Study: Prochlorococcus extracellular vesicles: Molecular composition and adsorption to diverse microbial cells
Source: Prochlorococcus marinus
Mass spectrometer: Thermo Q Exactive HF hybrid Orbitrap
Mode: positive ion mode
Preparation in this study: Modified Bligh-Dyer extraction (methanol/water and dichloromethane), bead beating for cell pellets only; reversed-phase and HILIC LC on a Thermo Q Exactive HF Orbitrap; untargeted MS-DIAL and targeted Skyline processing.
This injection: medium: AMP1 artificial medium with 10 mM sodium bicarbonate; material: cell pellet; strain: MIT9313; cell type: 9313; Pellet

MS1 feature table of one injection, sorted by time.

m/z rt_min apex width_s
260.186 2.09 6.7e4 8
113.060 2.11 4.3e5 6
285.131 2.11 1.9e5 6
390.249 2.11 1.5e5 8
239.089 2.11 1.4e5 6
331.210 2.11 8.7e4 7
224.186 2.13 5.6e5 6
241.105 2.13 1.6e5 7
236.149 2.13 1.2e5 6
131.107 2.13 1.2e5 6
219.123 2.13 1.1e5 6
245.115 2.13 7.0e4 6
243.084 2.14 2.6e5 5
233.078 2.14 1.3e5 6
221.102 2.14 1.2e5 5
238.129 2.14 9.9e4 5
319.895 2.14 7.8e4 36
353.218 2.16 4.8e5 7
251.185 2.16 4.5e5 7
288.290 2.16 4.4e5 14
163.133 2.16 3.9e5 7
299.121 2.16 2.6e5 11
185.115 2.16 2.0e5 9
226.936 2.16 7.1e4 39
169.122 2.16 6.8e4 5
260.222 2.17 1.9e5 7
273.167 2.19 4.0e5 11
200.165 2.19 2.9e5 13
219.095 2.19 6.7e4 8
496.350 2.21 9.0e4 7
342.249 2.21 6.7e4 4
120.973 2.21 6.6e4 35
163.033 2.24 3.0e5 10
282.137 2.24 2.9e5 7
357.200 2.24 2.3e5 7
335.218 2.24 1.6e5 6
281.196 2.24 1.3e5 6
343.190 2.24 1.2e5 6
303.178 2.24 1.1e5 8
124.041 2.24 1.1e5 36
173.107 2.25 7.2e5 8
206.078 2.25 4.6e5 8
109.102 2.25 2.3e5 12
308.028 2.25 2.2e5 8
259.152 2.25 1.8e5 7
237.170 2.25 1.8e5 6
198.185 2.25 1.8e5 14
180.102 2.25 1.1e5 10
475.259 2.25 9.0e4 6
310.026 2.25 8.5e4 8
221.128 2.25 6.9e4 147
172.133 2.27 5.9e5 13
116.107 2.27 5.8e5 8
99.092 2.27 3.7e5 8
328.233 2.27 2.2e5 6
198.149 2.27 1.0e5 23
204.059 2.27 9.8e4 7
311.206 2.27 9.2e4 4
155.106 2.27 8.1e4 13
385.343 2.27 7.9e4 8
156.138 2.29 5.4e5 9
333.188 2.29 2.1e5 6
202.109 2.29 1.5e5 25
167.154 2.29 1.4e5 147
350.196 2.29 9.0e4 8
214.180 2.29 8.3e4 18
146.925 2.29 7.9e4 25
120.081 2.29 7.8e4 34
160.133 2.29 7.4e4 27
209.165 2.29 7.2e4 147
402.270 2.29 7.0e4 5
247.144 2.29 6.9e4 7
271.152 2.29 6.7e4 14
267.180 2.30 4.3e5 7
184.170 2.30 2.5e5 11
186.149 2.30 2.2e5 10
284.207 2.30 2.1e5 7
564.359 2.30 1.5e5 7
244.154 2.30 8.5e4 5
215.125 2.32 7.5e5 7
289.162 2.32 3.7e5 7
193.144 2.32 3.3e5 6
237.105 2.32 2.3e5 9
142.122 2.32 1.1e5 11
355.132 2.32 1.1e5 6
233.038 2.32 9.0e4 7
221.170 2.33 6.9e5 8
520.333 2.33 4.3e5 7
218.175 2.33 2.0e5 7
481.262 2.33 1.7e5 8
343.127 2.33 1.6e5 9
358.244 2.33 1.3e5 6
225.197 2.33 1.1e5 146
210.170 2.33 1.0e5 6
153.139 2.33 9.3e4 147
441.333 2.33 8.9e4 7
126.078 2.33 7.1e4 58
223.154 2.35 5.0e5 7
245.136 2.35 3.7e5 8
191.031 2.35 2.3e5 6
516.302 2.35 1.4e5 7
358.207 2.35 9.6e4 4
243.207 2.37 6.5e5 142
249.069 2.37 5.4e5 8
314.217 2.37 2.6e5 7
297.191 2.37 1.3e5 7
219.113 2.37 8.7e4 7
202.086 2.37 7.2e4 5
95.086 2.37 6.8e4 34
437.236 2.38 4.7e5 8
453.210 2.38 1.8e5 7
232.090 2.38 1.7e5 9
319.173 2.38 1.6e5 7
415.254 2.38 1.5e5 7
158.118 2.38 1.1e5 17
314.181 2.38 9.5e4 6
276.080 2.38 7.2e4 6
226.180 2.40 5.5e5 10
371.228 2.40 4.4e5 6
139.123 2.40 3.1e5 150
311.106 2.40 3.0e5 7
472.276 2.40 2.8e5 8
244.191 2.40 2.8e5 7
266.173 2.40 1.9e5 6
188.093 2.40 1.4e5 140
257.074 2.40 1.0e5 8
230.248 2.40 9.5e4 4
170.117 2.40 9.0e4 44
477.231 2.40 7.1e4 4
393.209 2.42 7.7e5 7
275.146 2.42 5.7e5 6
270.191 2.42 3.5e5 6
105.043 2.42 2.9e5 24
409.183 2.42 2.8e5 7
237.069 2.42 1.2e5 7
266.223 2.43 4.7e5 144
261.069 2.43 4.2e5 7
334.097 2.43 3.1e5 7
335.143 2.43 2.7e5 8
265.189 2.43 2.2e5 49
180.063 2.43 8.6e4 6
365.157 2.45 5.2e5 6
290.233 2.45 5.1e5 8
428.249 2.45 4.2e5 8
201.110 2.45 4.0e5 9
106.087 2.45 3.3e5 131
229.191 2.45 3.2e5 25
385.110 2.45 1.3e5 5
383.104 2.45 1.2e5 6
433.204 2.45 9.9e4 6
189.048 2.45 7.4e4 6
174.149 2.46 7.3e5 7
235.054 2.46 3.9e5 7
196.097 2.46 3.8e5 8
263.085 2.46 1.9e5 12
245.186 2.46 1.7e5 40
181.122 2.46 1.4e5 9
251.173 2.46 1.2e5 13
206.104 2.46 1.2e5 26
252.207 2.46 1.1e5 25
275.110 2.46 8.2e4 5
231.120 2.48 6.8e5 7
219.059 2.48 4.5e5 9
367.196 2.48 1.7e5 7
226.165 2.48 1.3e5 5
189.102 2.48 1.2e5 9
136.076 2.48 1.2e5 9
105.045 2.48 6.8e4 147
320.143 2.50 2.9e5 8
389.178 2.50 1.5e5 8
180.138 2.50 8.8e4 50
223.180 2.50 7.7e4 137
207.059 2.51 5.2e5 8
384.223 2.51 4.6e5 7
230.140 2.51 3.4e5 16
176.093 2.51 1.1e5 21
140.107 2.51 1.1e5 49
303.142 2.51 1.1e5 9
229.105 2.51 8.2e4 5
406.343 2.51 7.9e4 147
377.004 2.51 7.4e4 34
96.064 2.51 6.9e4 145
392.097 2.51 6.6e4 16
267.080 2.53 3.8e5 7
203.064 2.53 1.7e5 9
177.102 2.54 4.2e5 6
215.175 2.54 1.4e5 8
191.093 2.54 1.1e5 25
205.108 2.54 7.4e4 12
147.092 2.56 6.7e5 7
195.059 2.56 6.6e5 5
323.170 2.56 2.4e5 7
186.149 2.56 2.1e5 7
346.222 2.56 1.7e5 9
212.164 2.56 1.7e5 17
345.152 2.56 1.4e5 7
180.035 2.56 8.5e4 20
373.093 2.56 8.0e4 31
231.084 2.56 7.3e4 4
187.094 2.58 5.2e5 4
